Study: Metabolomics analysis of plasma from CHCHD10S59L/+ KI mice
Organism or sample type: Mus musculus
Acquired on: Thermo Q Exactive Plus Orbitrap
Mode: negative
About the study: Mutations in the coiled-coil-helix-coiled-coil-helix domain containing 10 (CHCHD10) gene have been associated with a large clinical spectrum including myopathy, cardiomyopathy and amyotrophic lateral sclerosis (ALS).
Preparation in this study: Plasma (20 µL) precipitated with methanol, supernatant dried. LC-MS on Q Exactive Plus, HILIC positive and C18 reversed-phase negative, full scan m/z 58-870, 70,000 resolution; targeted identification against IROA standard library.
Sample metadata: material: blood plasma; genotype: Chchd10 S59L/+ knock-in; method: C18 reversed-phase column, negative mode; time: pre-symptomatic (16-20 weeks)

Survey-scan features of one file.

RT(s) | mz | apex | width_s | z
34 | 350.859 | 4.8e5 | 18 | -
34 | 469.782 | 2.3e5 | 14 | -
34 | 262.851 | 5.1e5 | 18 | 1
34 | 342.825 | 3.0e5 | 18 | -
34 | 381.787 | 2.3e5 | 16 | -
34 | 378.779 | 1.0e6 | 16 | -
34 | 236.930 | 4.5e5 | 20 | -
34 | 217.861 | 3.7e5 | 18 | -
34 | 376.784 | 2.0e5 | 12 | -
35 | 163.941 | 5.7e5 | 21 | -
35 | 205.935 | 4.8e5 | 20 | -
35 | 413.792 | 2.0e5 | 15 | -
35 | 441.787 | 1.9e5 | 12 | -
35 | 420.842 | 1.8e5 | 18 | -
35 | 68.994 | 4.6e5 | 4 | -
35 | 92.928 | 3.2e5 | 8 | -
35 | 161.893 | 1.9e5 | 25 | -
35 | 187.850 | 1.8e5 | 17 | -
36 | 233.856 | 3.6e5 | 18 | -
36 | 241.883 | 2.4e5 | 19 | -
36 | 311.834 | 2.4e5 | 18 | -
36 | 203.845 | 1.8e5 | 17 | -
37 | 311.852 | 3.9e5 | 18 | -
38 | 148.949 | 3.0e5 | 1 | -
38 | 347.837 | 3.2e5 | 3 | 1
38 | 391.810 | 3.1e5 | 3 | -
38 | 466.835 | 2.9e5 | 2 | 1
38 | 482.812 | 4.1e5 | 3 | -
38 | 184.903 | 3.4e5 | 3 | 1
38 | 247.886 | 2.6e5 | 3 | -
38 | 320.887 | 2.3e5 | 3 | -
38 | 273.911 | 2.1e5 | 3 | -
38 | 363.815 | 2.0e5 | 3 | -
38 | 230.909 | 1.1e6 | 3 | -
38 | 231.909 | 2.4e5 | 3 | -
39 | 314.862 | 6.5e5 | 2 | -
39 | 218.982 | 3.7e5 | 2 | -
39 | 392.888 | 2.7e5 | 2 | -
39 | 452.845 | 2.6e5 | 2 | -
39 | 324.883 | 2.4e5 | 3 | -
39 | 344.890 | 2.4e5 | 2 | -
39 | 460.798 | 2.2e5 | 2 | -
39 | 363.889 | 2.1e5 | 3 | -
39 | 612.770 | 1.8e5 | 2 | -
39 | 421.842 | 1.2e6 | 2 | -
39 | 535.823 | 9.0e5 | 2 | 1
39 | 330.840 | 7.1e5 | 2 | 1
39 | 278.908 | 6.3e5 | 2 | 1
39 | 322.887 | 5.9e5 | 3 | -
39 | 517.899 | 3.8e5 | 2 | -
39 | 422.887 | 3.6e5 | 2 | -
39 | 294.886 | 3.0e5 | 2 | -
39 | 649.803 | 2.8e5 | 2 | -
39 | 166.924 | 2.7e5 | 3 | -
39 | 232.906 | 2.0e5 | 3 | -
39 | 568.823 | 1.7e5 | 2 | -
39 | 386.940 | 9.8e5 | 2 | 1
39 | 164.926 | 8.5e5 | 3 | -
39 | 564.831 | 7.3e5 | 2 | 1
39 | 389.887 | 7.1e5 | 2 | 1
39 | 516.898 | 6.8e5 | 2 | -
39 | 308.907 | 6.6e5 | 2 | -
39 | 262.931 | 6.3e5 | 2 | 1
39 | 519.845 | 5.7e5 | 2 | 1
39 | 360.867 | 5.2e5 | 2 | 1
39 | 665.781 | 4.6e5 | 1 | 1
39 | 551.800 | 4.6e5 | 2 | -
39 | 678.811 | 4.2e5 | 1 | 1
39 | 444.820 | 4.2e5 | 2 | 1
39 | 200.880 | 4.0e5 | 3 | -
39 | 518.896 | 4.0e5 | 2 | 1
39 | 662.834 | 3.3e5 | 1 | 1
39 | 438.864 | 3.3e5 | 2 | -
39 | 428.843 | 3.1e5 | 2 | -
39 | 408.866 | 2.9e5 | 2 | -
39 | 681.758 | 2.7e5 | 2 | -
39 | 276.954 | 2.6e5 | 2 | -
39 | 504.882 | 2.3e5 | 1 | -
39 | 618.861 | 2.3e5 | 1 | 1
39 | 552.845 | 2.2e5 | 2 | -
39 | 792.792 | 2.0e5 | 1 | 1
39 | 634.840 | 2.0e5 | 1 | 1
39 | 406.910 | 1.8e5 | 2 | -
39 | 574.778 | 1.7e5 | 2 | 1
39 | 694.788 | 1.7e5 | 1 | -
39 | 244.964 | 6.5e5 | 2 | 1
39 | 118.965 | 5.8e5 | 4 | -
39 | 292.930 | 4.3e5 | 2 | 1
40 | 225.897 | 1.2e6 | 24 | -
40 | 470.905 | 9.8e5 | 1 | 1
40 | 616.841 | 7.2e5 | 1 | -
40 | 178.948 | 6.7e5 | 3 | -
40 | 197.902 | 6.0e5 | 24 | -
40 | 215.868 | 5.5e5 | 5 | -
40 | 102.987 | 4.6e5 | 4 | -
40 | 148.949 | 4.3e5 | 2 | -
40 | 227.894 | 4.1e5 | 24 | -
40 | 632.818 | 4.0e5 | 1 | 1
40 | 217.865 | 3.9e5 | 4 | -
40 | 600.863 | 3.9e5 | 1 | 1
40 | 382.849 | 2.6e5 | 1 | -
40 | 150.946 | 2.1e5 | 3 | -
40 | 618.839 | 1.8e5 | 1 | -
40 | 199.899 | 1.8e5 | 24 | -
40 | 570.846 | 1.1e6 | 1 | -
40 | 114.987 | 1.0e6 | 3 | 1
40 | 502.860 | 9.2e5 | 1 | 1
40 | 340.947 | 8.8e5 | 1 | 1
40 | 538.892 | 7.0e5 | 1 | -
40 | 173.926 | 6.9e5 | 1 | -
40 | 359.872 | 6.9e5 | 1 | -
40 | 343.894 | 6.8e5 | 1 | -
40 | 473.852 | 6.2e5 | 1 | -
40 | 603.810 | 5.2e5 | 1 | -
40 | 268.869 | 5.1e5 | 1 | -
40 | 489.830 | 4.1e5 | 1 | -
40 | 131.983 | 3.7e5 | 3 | -
40 | 145.923 | 3.4e5 | 1 | -
40 | 433.874 | 3.1e5 | 2 | -
40 | 457.876 | 2.8e5 | 1 | -
40 | 100.925 | 2.7e5 | 2 | -
40 | 557.816 | 2.4e5 | 1 | -
40 | 619.787 | 2.3e5 | 2 | -
40 | 142.928 | 1.9e5 | 1 | -
40 | 388.876 | 1.8e5 | 2 | -
40 | 408.934 | 1.1e6 | 1 | 1
40 | 113.925 | 1.0e6 | 20 | -
40 | 622.857 | 6.8e5 | 1 | -
40 | 638.833 | 5.8e5 | 1 | -
40 | 476.922 | 5.2e5 | 1 | -
40 | 456.864 | 5.1e5 | 2 | -
40 | 133.923 | 4.5e5 | 2 | -
40 | 427.858 | 3.8e5 | 1 | -
40 | 336.857 | 2.3e5 | 1 | -
40 | 774.806 | 2.3e5 | 1 | -
40 | 495.846 | 2.3e5 | 2 | -
40 | 722.795 | 2.1e5 | 1 | -
40 | 404.843 | 2.0e5 | 1 | -
40 | 320.879 | 1.9e5 | 1 | -
41 | 560.886 | 8.5e5 | 1 | 1
41 | 644.850 | 7.9e5 | 1 | 1
41 | 592.837 | 7.3e5 | 2 | -
41 | 660.825 | 6.8e5 | 2 | 1
41 | 371.901 | 6.7e5 | 2 | -
41 | 524.851 | 6.6e5 | 2 | -
41 | 628.874 | 6.2e5 | 1 | 1
41 | 712.837 | 5.7e5 | 2 | 1
41 | 411.881 | 5.1e5 | 1 | 1
41 | 780.824 | 3.9e5 | 2 | -
41 | 696.861 | 3.7e5 | 1 | -
41 | 184.915 | 3.6e5 | 2 | -
41 | 544.910 | 3.2e5 | 1 | -
41 | 420.842 | 2.2e5 | 2 | -
41 | 608.811 | 2.0e5 | 2 | -
41 | 612.896 | 2.0e5 | 1 | -
41 | 563.833 | 1.8e5 | 1 | -
41 | 246.936 | 1.8e5 | 4 | -
41 | 594.836 | 1.7e5 | 1 | -
41 | 498.917 | 7.4e5 | 2 | 1
41 | 566.904 | 5.2e5 | 2 | -
41 | 728.812 | 4.7e5 | 2 | 1
41 | 796.799 | 3.9e5 | 2 | 1
41 | 439.889 | 3.2e5 | 2 | -
41 | 328.904 | 2.7e5 | 2 | -
41 | 676.799 | 2.5e5 | 2 | -
41 | 864.786 | 2.5e5 | 2 | -
41 | 744.787 | 2.4e5 | 2 | -
41 | 297.901 | 2.0e5 | 2 | -
41 | 764.848 | 1.9e5 | 2 | -
41 | 848.811 | 1.8e5 | 2 | -
41 | 734.829 | 8.9e5 | 3 | 1
41 | 464.877 | 2.8e5 | 4 | -
41 | 786.842 | 2.3e5 | 3 | -
41 | 802.817 | 6.1e5 | 3 | 1
41 | 718.855 | 5.1e5 | 3 | 1
41 | 312.926 | 3.2e5 | 4 | -
41 | 634.892 | 2.3e5 | 2 | -
42 | 750.804 | 9.6e5 | 4 | 1
42 | 650.867 | 8.8e5 | 3 | 1
42 | 818.791 | 5.8e5 | 4 | 1
42 | 724.873 | 2.5e5 | 6 | -
42 | 745.825 | 2.3e5 | 2 | -
42 | 546.842 | 1.1e6 | 4 | -
42 | 326.905 | 8.9e5 | 4 | -
42 | 380.912 | 7.0e5 | 4 | -
42 | 258.918 | 5.2e5 | 5 | -
42 | 379.917 | 4.8e5 | 4 | -
42 | 834.765 | 4.3e5 | 4 | -
42 | 782.752 | 3.2e5 | 4 | -
42 | 387.876 | 3.0e5 | 6 | -
42 | 548.840 | 2.9e5 | 4 | -
42 | 455.863 | 2.3e5 | 4 | -
42 | 811.768 | 2.2e5 | 3 | -
42 | 412.865 | 1.9e5 | 6 | -
42 | 770.786 | 1.9e5 | 3 | -
42 | 813.813 | 1.8e5 | 4 | -
42 | 779.820 | 1.8e5 | 3 | -
42 | 727.807 | 1.8e5 | 4 | -
42 | 614.829 | 1.2e6 | 4 | -
42 | 682.816 | 1.2e6 | 4 | 1
42 | 740.848 | 9.5e5 | 6 | 1
42 | 787.807 | 2.6e5 | 3 | 1
42 | 600.852 | 2.6e5 | 3 | -
42 | 674.861 | 2.3e5 | 8 | -
42 | 812.771 | 2.1e5 | 5 | -
42 | 632.801 | 2.1e5 | 4 | -
42 | 847.806 | 2.0e5 | 2 | -
42 | 516.887 | 2.0e5 | 3 | -
42 | 480.852 | 1.8e5 | 4 | -
42 | 766.778 | 5.9e5 | 4 | 1
42 | 656.886 | 5.0e5 | 6 | -
42 | 808.835 | 4.4e5 | 6 | -
42 | 761.800 | 2.8e5 | 3 | -
42 | 855.793 | 1.7e5 | 3 | 1
43 | 410.867 | 7.4e5 | 4 | -
43 | 616.827 | 3.0e5 | 4 | -
43 | 821.799 | 2.6e5 | 2 | -
43 | 748.834 | 2.6e5 | 2 | -
43 | 714.765 | 2.5e5 | 4 | -
43 | 837.773 | 2.4e5 | 3 | 1
43 | 646.777 | 2.1e5 | 4 | -
43 | 112.953 | 1.9e5 | 2 | -
43 | 630.803 | 6.4e5 | 4 | -
43 | 795.794 | 2.9e5 | 3 | -
43 | 863.780 | 2.8e5 | 2 | -
43 | 599.856 | 2.5e5 | 3 | -
43 | 850.738 | 2.4e5 | 4 | -
43 | 735.793 | 2.0e5 | 3 | 1
43 | 698.791 | 6.0e5 | 4 | 1
43 | 845.760 | 3.0e5 | 2 | -
43 | 753.812 | 2.9e5 | 3 | -
43 | 803.780 | 2.5e5 | 4 | 1
43 | 829.786 | 2.0e5 | 4 | -
43 | 836.764 | 1.8e5 | 2 | -
44 | 562.815 | 4.4e5 | 4 | -
44 | 494.828 | 2.3e5 | 4 | -
44 | 342.879 | 2.1e5 | 4 | -
44 | 782.827 | 2.0e5 | 6 | -
44 | 762.800 | 1.8e5 | 3 | -
44 | 777.774 | 1.7e5 | 2 | -
44 | 478.854 | 8.9e5 | 4 | 1
44 | 769.787 | 2.6e5 | 3 | -
44 | 853.747 | 1.7e5 | 3 | -
44 | 114.989 | 1.0e6 | 3 | -
45 | 798.802 | 6.6e5 | 5 | 1
45 | 606.872 | 5.3e5 | 6 | -
45 | 841.785 | 5.1e5 | 5 | -
45 | 722.827 | 3.9e5 | 5 | -
45 | 763.762 | 2.7e5 | 3 | -
45 | 678.802 | 2.6e5 | 3 | -
45 | 867.788 | 2.1e5 | 6 | -
45 | 454.928 | 2.0e5 | 5 | -
45 | 858.757 | 7.1e5 | 4 | -
45 | 790.815 | 4.2e5 | 2 | -
45 | 298.881 | 2.3e5 | 4 | -
45 | 771.749 | 2.3e5 | 2 | -
45 | 731.316 | 2.0e5 | 3 | -
45 | 654.839 | 1.8e5 | 3 | -
45 | 822.763 | 8.6e5 | 3 | -
45 | 825.811 | 2.7e5 | 6 | 1
45 | 815.277 | 2.3e5 | 5 | -
45 | 755.278 | 2.1e5 | 2 | -
45 | 858.801 | 1.8e5 | 3 | -
46 | 814.776 | 9.4e5 | 4 | 1
46 | 806.788 | 9.1e5 | 3 | 1
46 | 762.763 | 4.2e5 | 3 | -
46 | 758.822 | 4.0e5 | 6 | -
46 | 832.797 | 3.7e5 | 5 | -
46 | 823.265 | 3.3e5 | 2 | 1
46 | 84.989 | 2.9e5 | 7 | -
46 | 841.283 | 2.8e5 | 3 | -
46 | 765.311 | 2.1e5 | 2 | -
46 | 831.252 | 1.9e5 | 3 | -
46 | 708.807 | 1.8e5 | 3 | -
46 | 588.804 | 1.7e5 | 3 | -
46 | 780.783 | 1.0e6 | 3 | -
46 | 746.789 | 1.0e6 | 3 | 1
46 | 730.815 | 9.1e5 | 2 | 1
46 | 738.802 | 8.5e5 | 3 | 1
46 | 752.730 | 8.5e5 | 2 | -
46 | 781.782 | 8.4e5 | 2 | 1
46 | 212.921 | 8.2e5 | 4 | -
46 | 764.808 | 7.9e5 | 3 | 1
46 | 848.770 | 7.8e5 | 3 | 1
46 | 754.775 | 6.4e5 | 2 | 1
46 | 864.745 | 6.0e5 | 3 | -
46 | 842.783 | 5.7e5 | 5 | -
46 | 865.744 | 5.4e5 | 3 | 1
46 | 773.297 | 4.2e5 | 2 | -
46 | 839.737 | 4.1e5 | 3 | 1
46 | 450.830 | 4.0e5 | 3 | -
46 | 670.814 | 3.3e5 | 2 | 1
46 | 836.692 | 3.1e5 | 2 | -
46 | 714.841 | 3.0e5 | 3 | -
46 | 807.291 | 2.8e5 | 3 | 1
46 | 849.272 | 2.6e5 | 3 | 1
46 | 739.304 | 2.6e5 | 2 | -
46 | 781.284 | 2.5e5 | 3 | -
46 | 680.847 | 2.4e5 | 3 | -
46 | 534.791 | 2.3e5 | 2 | -
46 | 846.723 | 2.3e5 | 2 | -
46 | 723.828 | 2.2e5 | 3 | -
46 | 572.830 | 2.0e5 | 3 | -
46 | 157.011 | 2.0e5 | 10 | -
46 | 865.246 | 2.0e5 | 3 | -
46 | 792.768 | 2.0e5 | 3 | -
46 | 757.323 | 1.7e5 | 4 | -
46 | 820.718 | 9.2e5 | 3 | 1
46 | 250.965 | 8.7e5 | 6 | -
46 | 532.793 | 7.6e5 | 3 | -
46 | 830.751 | 6.7e5 | 2 | 1
46 | 823.763 | 5.8e5 | 3 | 1
46 | 796.757 | 5.7e5 | 3 | 1
46 | 712.795 | 5.2e5 | 3 | 1
46 | 696.821 | 5.1e5 | 3 | 1
46 | 380.844 | 5.0e5 | 3 | -
46 | 866.790 | 4.4e5 | 5 | -
46 | 684.743 | 4.1e5 | 3 | -
46 | 838.737 | 3.4e5 | 3 | -
46 | 754.729 | 3.1e5 | 3 | -
46 | 770.750 | 2.8e5 | 3 | -
46 | 616.755 | 2.5e5 | 2 | -
46 | 799.303 | 2.4e5 | 2 | -
46 | 747.290 | 2.2e5 | 4 | -
46 | 662.827 | 2.1e5 | 4 | -
46 | 858.258 | 2.1e5 | 3 | -
46 | 740.755 | 2.1e5 | 3 | -
46 | 768.704 | 2.0e5 | 2 | -
46 | 838.691 | 2.0e5 | 2 | -
46 | 789.272 | 1.9e5 | 4 | 1
46 | 296.883 | 9.6e5 | 3 | -
46 | 605.876 | 5.0e5 | 6 | -
46 | 656.792 | 3.3e5 | 3 | -
46 | 724.781 | 2.5e5 | 2 | -
46 | 791.817 | 2.4e5 | 6 | -
46 | 686.741 | 2.3e5 | 2 | -
46 | 857.257 | 2.3e5 | 5 | -
46 | 382.842 | 2.0e5 | 2 | -
46 | 713.296 | 1.9e5 | 3 | -
46 | 686.788 | 1.8e5 | 2 | -
47 | 173.104 | 6.2e5 | 2 | -
47 | 182.977 | 3.2e5 | 5 | -
47 | 543.909 | 2.2e5 | 2 | -
47 | 728.769 | 1.9e5 | 4 | -
47 | 241.092 | 4.8e5 | 2 | -
47 | 222.049 | 4.8e5 | 3 | -
47 | 511.867 | 2.4e5 | 2 | -
47 | 475.921 | 2.0e5 | 2 | -
47 | 187.996 | 1.8e5 | 2 | -
47 | 199.033 | 6.2e5 | 3 | -
47 | 292.003 | 4.4e5 | 2 | -
47 | 631.868 | 4.3e5 | 3 | -
47 | 804.872 | 3.3e5 | 2 | -
47 | 684.871 | 3.3e5 | 1 | -
47 | 579.927 | 3.3e5 | 2 | -
47 | 391.960 | 3.3e5 | 2 | -
47 | 323.972 | 3.1e5 | 2 | -
47 | 359.990 | 3.1e5 | 1 | -
47 | 307.998 | 3.0e5 | 2 | -
47 | 240.010 | 3.0e5 | 2 | -
47 | 715.831 | 2.9e5 | 3 | -
47 | 663.888 | 2.8e5 | 2 | -
47 | 511.940 | 2.7e5 | 2 | -
47 | 527.913 | 2.7e5 | 2 | -
47 | 443.952 | 2.7e5 | 2 | -
47 | 375.985 | 2.7e5 | 1 | -
47 | 595.901 | 2.6e5 | 2 | -
47 | 820.846 | 2.3e5 | 1 | -
47 | 464.934 | 2.1e5 | 2 | -
47 | 224.015 | 2.1e5 | 2 | -
47 | 611.896 | 2.1e5 | 2 | -
47 | 459.947 | 2.0e5 | 2 | -
47 | 647.915 | 2.0e5 | 1 | -
47 | 731.875 | 2.0e5 | 1 | -
47 | 752.859 | 1.9e5 | 2 | -
47 | 611.875 | 1.9e5 | 2 | -
47 | 602.908 | 1.7e5 | 1 | -
48 | 156.027 | 1.2e6 | 2 | -
48 | 448.960 | 9.9e5 | 2 | -
48 | 516.947 | 9.3e5 | 2 | 1
48 | 411.932 | 9.3e5 | 2 | -
48 | 584.935 | 8.5e5 | 2 | -
48 | 297.011 | 7.3e5 | 2 | -
48 | 652.923 | 6.8e5 | 2 | -
48 | 126.002 | 6.7e5 | 1 | -
48 | 427.905 | 6.0e5 | 2 | -
48 | 380.973 | 5.9e5 | 2 | -
48 | 563.880 | 5.4e5 | 2 | -
48 | 485.000 | 5.0e5 | 2 | -
48 | 736.885 | 5.0e5 | 2 | -
48 | 547.907 | 4.9e5 | 2 | -
48 | 600.910 | 4.9e5 | 2 | -
48 | 579.855 | 3.7e5 | 2 | -
48 | 552.988 | 3.4e5 | 1 | -
48 | 275.957 | 3.4e5 | 3 | -
48 | 699.856 | 3.2e5 | 2 | -
48 | 359.918 | 3.2e5 | 3 | -
48 | 375.965 | 3.0e5 | 2 | -
48 | 788.898 | 2.4e5 | 2 | -
48 | 783.818 | 2.3e5 | 2 | -
